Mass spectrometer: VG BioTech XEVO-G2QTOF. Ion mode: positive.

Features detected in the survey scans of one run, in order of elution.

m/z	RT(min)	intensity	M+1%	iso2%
199.988	3.90	1.6e2	-	-
189.126	3.90	1.5e2	-	-
387.205	3.90	1.5e2	-	-
514.134	3.90	1.2e2	-	-
301.034	3.90	1.2e2	-	-
514.149	3.91	3.8e2	-	-
535.148	3.91	3.5e2	-	-
628.193	3.91	1.3e2	-	-
533.127	3.91	1.2e2	-	-
343.084	3.92	3.2e2	-	-
511.198	3.92	1.9e2	-	-
465.188	3.92	1.8e2	-	-
581.184	3.92	1.6e2	-	-
130.963	3.93	2.6e2	-	-
158.003	3.93	2.6e2	-	-
581.162	3.93	1.3e2	-	-
628.183	3.93	2.8e2	-	-
183.104	3.94	1.6e2	-	-
169.978	3.94	3.5e2	-	-
137.096	3.94	2.1e2	-	-
484.201	3.94	1.4e2	-	-
429.169	3.94	1.4e2	-	-
466.101	3.94	1.3e2	-	-
130.048	3.94	1.2e2	-	-
163.133	3.95	3.3e2	-	-
133.102	3.95	3.2e2	-	-
182.983	3.95	1.9e2	-	-
143.040	3.95	1.2e2	-	-
182.989	3.95	1.7e2	-	-
110.019	3.98	3.7e2	-	-
183.099	3.98	1.5e2	-	-
147.928	3.98	1.3e2	-	-
544.153	3.98	2.8e2	-	-
227.163	3.98	1.5e2	-	-
301.110	3.98	1.3e2	-	-
489.182	3.98	1.3e2	-	-
223.131	3.99	1.4e2	-	-
127.039	3.99	1.4e2	-	-
253.143	3.99	2.0e2	-	-
209.118	3.99	1.5e2	-	-
167.104	3.99	1.4e2	-	-
837.304	3.99	2.5e2	-	-
191.138	3.99	2.4e2	-	-
141.957	3.99	1.6e2	-	-
149.934	3.99	1.2e2	-	-
224.170	4.00	2.1e2	-	-
112.016	4.00	1.8e2	-	-
181.118	4.00	1.4e2	-	-
837.290	4.01	3.5e2	-	-
582.165	4.01	2.2e2	-	-
561.180	4.01	1.4e2	-	-
582.142	4.01	1.3e2	-	-
818.267	4.01	1.5e2	-	-
141.093	4.01	1.1e2	-	-
191.147	4.02	2.0e2	-	-
489.166	4.02	1.1e2	-	-
533.134	4.02	1.2e2	-	-
561.172	4.02	1.7e2	-	-
449.102	4.02	1.5e2	-	-
857.349	4.02	1.4e2	-	-
371.206	4.02	1.1e2	-	-
446.180	4.03	3.0e2	-	-
227.179	4.03	2.5e2	-	-
777.255	4.03	2.1e2	-	-
249.109	4.03	1.9e2	-	-
167.104	4.03	1.6e2	-	-
141.960	4.03	1.2e2	-	-
151.111	4.03	1.2e2	-	-
129.126	4.03	1.1e2	-	-
169.976	4.03	3.0e2	-	-
147.041	4.03	1.3e2	-	-
197.115	4.03	1.3e2	-	-
202.948	4.03	1.2e2	-	-
153.128	4.03	1.2e2	-	-
121.101	4.03	1.1e2	-	-
130.048	4.04	1.2e2	-	-
128.950	4.04	3.3e2	-	-
836.270	4.04	1.7e2	-	-
147.046	4.04	1.7e2	-	-
355.098	4.04	1.3e2	-	-
838.285	4.04	1.2e2	-	-
182.984	4.05	2.2e2	-	-
171.990	4.05	2.2e2	-	-
581.165	4.05	1.7e2	-	-
130.963	4.06	3.0e2	-	-
181.126	4.06	1.2e2	-	-
302.041	4.07	2.1e2	-	-
518.016	4.07	2.0e2	-	-
154.988	4.07	1.9e2	-	-
779.270	4.07	1.6e2	-	-
171.150	4.07	1.3e2	-	-
186.955	4.08	2.8e2	-	-
301.041	4.08	2.6e2	-	-
272.544	4.08	2.2e2	-	-
149.930	4.08	1.3e2	-	-
137.097	4.08	1.2e2	-	-
487.066	4.10	1.3e2	-	-
476.188	4.14	3.4e2	-	-
447.090	4.15	2.3e2	-	-
448.080	4.15	1.3e2	-	-
169.982	4.16	2.5e2	-	-
110.022	4.16	2.4e2	-	-
141.091	4.16	1.7e2	-	-
163.035	4.16	2.6e2	-	-
625.167	4.16	1.9e2	-	-
625.144	4.16	1.6e2	-	-
148.062	4.16	1.4e2	-	-
357.096	4.16	1.3e2	-	-
839.281	4.17	2.4e2	-	-
347.124	4.17	1.4e2	-	-
595.192	4.17	1.2e2	-	-
671.169	4.17	1.2e2	-	-
141.958	4.18	1.4e2	-	-
506.200	4.19	2.3e2	-	-
653.166	4.19	1.4e2	-	-
315.133	4.19	3.3e2	-	-
344.143	4.19	2.6e2	-	-
112.016	4.20	3.2e2	-	-
303.060	4.20	1.6e2	-	-
181.121	4.20	1.5e2	-	-
169.973	4.20	3.1e2	-	-
315.123	4.20	2.0e2	-	-
595.153	4.20	1.5e2	-	-
834.237	4.21	2.5e2	-	-
835.321	4.21	1.1e2	-	-
111.017	4.21	3.7e2	-	-
834.306	4.21	2.2e2	-	-
155.106	4.21	1.8e2	-	-
613.185	4.21	1.7e2	-	-
251.178	4.21	1.3e2	-	-
506.184	4.21	1.1e2	-	-
110.019	4.22	3.3e2	-	-
287.045	4.22	2.2e2	-	-
171.991	4.22	1.8e2	-	-
666.226	4.22	1.1e2	-	-
111.985	4.23	1.2e2	-	-
834.271	4.23	2.3e2	-	-
582.201	4.23	1.7e2	-	-
191.141	4.23	1.4e2	-	-
625.167	4.23	1.3e2	-	-
705.215	4.24	2.1e2	-	-
301.034	4.24	1.6e2	-	-
549.174	4.24	1.4e2	-	-
705.233	4.25	2.5e2	-	-
202.951	4.25	1.6e2	-	-
199.982	4.25	1.6e2	-	-
371.157	4.26	2.0e2	-	-
109.100	4.26	1.8e2	-	-
207.135	4.26	1.7e2	-	-
625.180	4.26	1.2e2	-	-
210.153	4.26	3.6e2	-	-
186.956	4.26	3.5e2	-	-
197.118	4.26	3.4e2	-	-
154.992	4.26	2.0e2	-	-
824.072	4.26	1.2e2	-	-
141.956	4.26	1.1e2	-	-
151.111	4.26	2.5e2	-	-
153.128	4.26	1.5e2	-	-
141.088	4.26	1.3e2	-	-
182.986	4.26	1.3e2	-	-
237.143	4.29	1.2e2	-	-
511.194	4.30	3.5e2	42	-
195.142	4.30	1.2e2	-	-
637.160	4.31	2.6e2	-	-
530.220	4.31	1.7e2	-	-
237.154	4.31	1.6e2	-	-
89.505	4.31	1.4e2	-	-
512.207	4.31	1.4e2	-	-
655.167	4.33	3.0e2	-	-
182.983	4.34	1.9e2	-	-
154.988	4.34	1.6e2	-	-
416.267	4.35	3.7e2	-	-
450.113	4.35	2.3e2	36	-
171.993	4.35	1.8e2	-	-
147.931	4.35	1.7e2	-	-
410.153	4.36	2.4e2	-	-
169.977	4.36	2.7e2	-	-
484.208	4.36	1.7e2	-	-
157.999	4.36	1.4e2	-	-
405.128	4.37	3.5e2	-	-
210.159	4.37	2.5e2	-	-
372.211	4.37	1.7e2	-	-
834.261	4.37	1.6e2	-	-
424.119	4.37	1.5e2	-	-
149.128	4.37	1.5e2	-	-
128.951	4.38	2.9e2	-	-
141.091	4.38	2.1e2	-	-
563.207	4.38	1.5e2	-	-
188.956	4.40	1.4e2	-	-
192.149	4.40	3.4e2	-	-
563.193	4.40	2.2e2	-	-
579.189	4.40	2.1e2	-	-
130.964	4.40	3.1e2	-	-
169.972	4.40	2.0e2	-	-
606.284	4.40	1.5e2	-	-
199.988	4.41	1.7e2	-	-
469.145	4.41	1.5e2	-	-
224.162	4.41	1.2e2	-	-
744.948	4.44	2.4e2	-	-
745.143	4.44	2.0e2	-	-
744.920	4.44	2.0e2	-	-
930.919	4.44	2.0e2	-	-
195.136	4.44	1.3e2	-	-
479.117	4.45	2.6e2	-	-
745.533	4.45	2.5e2	-	-
650.225	4.45	2.3e2	-	-
192.142	4.45	1.7e2	-	-
171.987	4.45	1.2e2	-	-
130.967	4.45	3.1e2	-	-
186.953	4.45	1.9e2	-	-
744.717	4.46	1.9e2	-	-
219.121	4.46	1.6e2	-	-
604.260	4.47	3.1e2	47	64
610.154	4.47	2.4e2	-	-
837.287	4.47	2.7e2	-	-
565.215	4.47	2.4e2	-	-
535.111	4.47	1.2e2	-	-
583.219	4.48	2.9e2	-	-
182.988	4.48	1.6e2	-	-
149.048	4.48	1.4e2	-	-
565.225	4.48	1.3e2	-	-
188.959	4.48	1.1e2	-	-
169.978	4.49	2.0e2	-	-
112.014	4.49	1.2e2	-	-
251.132	4.50	1.7e2	-	-
627.184	4.50	1.3e2	-	-
636.238	4.51	2.6e2	50	-
173.131	4.51	2.3e2	-	-
135.083	4.51	2.3e2	-	-
163.037	4.51	1.6e2	-	-
192.154	4.51	1.2e2	-	-
113.963	4.51	1.1e2	-	-
149.134	4.53	3.0e2	-	-
154.989	4.53	1.7e2	-	-
594.313	4.53	1.4e2	-	-
121.100	4.53	1.2e2	-	-
707.240	4.58	1.8e2	-	-
211.134	4.58	1.8e2	-	-
650.231	4.58	1.5e2	-	-
678.238	4.58	1.4e2	-	-
689.240	4.59	1.2e2	-	-
169.980	4.59	1.6e2	-	-
195.138	4.59	1.4e2	-	-
149.929	4.59	1.3e2	-	-
449.116	4.60	1.9e2	-	-
111.985	4.60	1.4e2	-	-
191.140	4.61	3.2e2	-	-
863.790	4.61	1.6e2	-	-
169.968	4.61	1.3e2	-	-
608.291	4.61	1.5e2	-	-
197.117	4.62	1.4e2	-	-
102.031	4.62	1.1e2	-	-
836.279	4.62	1.7e2	-	-
119.086	4.62	3.2e2	-	-
154.992	4.62	1.5e2	-	-
689.252	4.62	1.5e2	-	-
863.974	4.62	1.4e2	-	-
822.309	4.62	1.3e2	-	-
745.222	4.62	1.2e2	-	-
128.950	4.63	2.9e2	-	-
236.141	4.63	1.8e2	-	-
433.115	4.63	1.5e2	-	-
186.956	4.63	3.6e2	-	-
423.099	4.63	2.7e2	-	-
778.250	4.63	2.1e2	-	-
109.099	4.63	1.1e2	-	-
243.081	4.63	3.6e2	-	-
112.017	4.63	2.7e2	-	-
182.985	4.63	2.1e2	-	-
625.158	4.63	2.0e2	-	-
158.006	4.63	1.9e2	-	-
625.175	4.64	1.2e2	-	-
185.152	4.64	1.4e2	-	-
649.202	4.64	3.0e2	-	-
509.187	4.64	2.3e2	-	-
650.243	4.64	2.0e2	-	-
863.572	4.65	2.0e2	-	-
233.115	4.65	1.9e2	-	-
778.266	4.66	2.7e2	45	-
604.261	4.66	1.6e2	-	-
195.135	4.67	1.1e2	-	-
154.988	4.68	1.3e2	-	-
211.131	4.68	1.5e2	-	-
171.101	4.69	2.3e2	-	-
243.085	4.69	1.6e2	-	-
130.967	4.69	2.9e2	-	-
633.230	4.69	2.8e2	-	-
209.155	4.69	1.9e2	-	-
169.976	4.70	2.9e2	-	-
141.958	4.70	1.2e2	-	-
836.295	4.70	3.4e2	-	-
186.957	4.70	3.1e2	-	-
545.194	4.70	2.4e2	-	-
765.280	4.70	2.0e2	-	-
224.166	4.70	1.2e2	-	-
643.173	4.70	1.2e2	-	-
816.267	4.71	3.4e2	-	-
171.991	4.71	1.2e2	-	-
837.314	4.71	1.2e2	-	-
821.303	4.71	1.8e2	-	-
193.123	4.71	1.2e2	-	-
527.198	4.74	3.0e2	-	-
125.098	4.74	2.7e2	-	-
211.135	4.74	1.9e2	-	-
877.390	4.74	1.9e2	-	-
154.991	4.74	1.8e2	-	-
731.490	4.74	1.7e2	-	-
184.984	4.74	1.3e2	-	-
81.520	4.74	1.2e2	-	-
191.140	4.74	2.5e2	-	-
705.225	4.74	1.8e2	-	-
690.232	4.74	1.8e2	-	-
133.099	4.74	1.6e2	-	-
878.180	4.75	2.4e2	-	-
877.575	4.75	2.0e2	-	-
449.115	4.75	2.0e2	-	-
583.219	4.75	1.8e2	-	-
436.106	4.75	1.3e2	-	-
113.963	4.75	1.3e2	-	-
130.965	4.75	3.8e2	-	-
878.194	4.75	1.4e2	-	-
219.134	4.75	1.3e2	-	-
181.122	4.75	1.2e2	-	-
877.563	4.76	3.5e2	-	-
877.791	4.76	2.6e2	-	-
237.149	4.76	2.3e2	-	-
1097.479	4.76	2.1e2	-	-
427.158	4.76	1.8e2	-	-
544.219	4.76	1.6e2	-	-
877.770	4.77	3.8e2	-	-
565.223	4.77	3.3e2	-	-
237.145	4.77	3.2e2	-	-
778.264	4.77	1.5e2	-	-
209.150	4.78	1.3e2	-	-
732.315	4.78	1.2e2	-	-
777.239	4.80	3.0e2	-	-
763.285	4.80	2.6e2	-	-
141.960	4.80	1.3e2	-	-
764.267	4.81	2.3e2	-	-
355.100	4.81	1.3e2	-	-
690.241	4.82	2.6e2	-	-
186.956	4.83	2.3e2	-	-
563.415	4.85	2.9e2	-	-
102.033	4.85	1.2e2	-	-
110.019	4.88	3.1e2	-	-
154.990	4.88	1.4e2	-	-
308.091	4.88	1.2e2	-	-
148.061	4.88	1.1e2	-	-
511.192	4.88	1.6e2	-	-
511.201	4.89	2.2e2	-	-
649.193	4.89	1.6e2	-	-
169.973	4.90	2.8e2	-	-
501.221	4.90	1.7e2	-	-
780.254	4.91	1.4e2	-	-
483.205	4.91	2.8e2	-	-
818.267	4.91	1.7e2	-	-
655.170	4.91	1.4e2	47	-
209.155	4.91	1.4e2	-	-
186.951	4.91	2.2e2	-	-
147.930	4.91	1.2e2	-	-
501.207	4.92	2.0e2	-	-
509.188	4.92	2.1e2	-	-
610.162	4.92	1.7e2	-	-
169.122	4.92	1.6e2	-	-
195.142	4.93	1.6e2	-	-
761.278	4.93	1.4e2	-	-
192.152	4.93	1.2e2	-	-
502.266	4.93	1.2e2	-	-
483.198	4.93	3.2e2	-	-
439.200	4.93	3.1e2	-	-
130.969	4.93	2.7e2	-	-
581.183	4.93	1.6e2	-	-
137.098	4.93	1.2e2	-	-
209.160	4.93	1.1e2	-	-
158.005	4.93	2.5e2	-	-
209.151	4.93	2.3e2	-	-
155.106	4.94	1.7e2	-	-
143.104	4.94	1.2e2	-	-
147.930	4.94	1.4e2	-	-
127.112	4.94	1.1e2	-	-
139.988	4.94	1.7e2	-	-
130.009	4.94	1.4e2	-	-
184.989	4.95	2.1e2	-	-
581.216	4.95	1.6e2	-	-
171.994	4.95	2.6e2	-	-
836.257	4.95	2.1e2	-	-
141.957	4.95	1.4e2	-	-
223.989	4.95	1.1e2	-	-
836.295	4.96	3.1e2	-	-
581.207	4.96	2.1e2	-	-
630.203	4.96	1.5e2	-	-
630.280	4.96	1.3e2	-	-
224.170	4.96	1.3e2	-	-
308.092	4.96	1.1e2	-	-
761.261	4.97	1.5e2	-	-
195.135	4.97	1.3e2	-	-
449.110	4.97	1.9e2	-	-
184.985	4.97	2.1e2	-	-
90.505	4.97	1.8e2	-	-
778.244	4.98	1.8e2	-	-
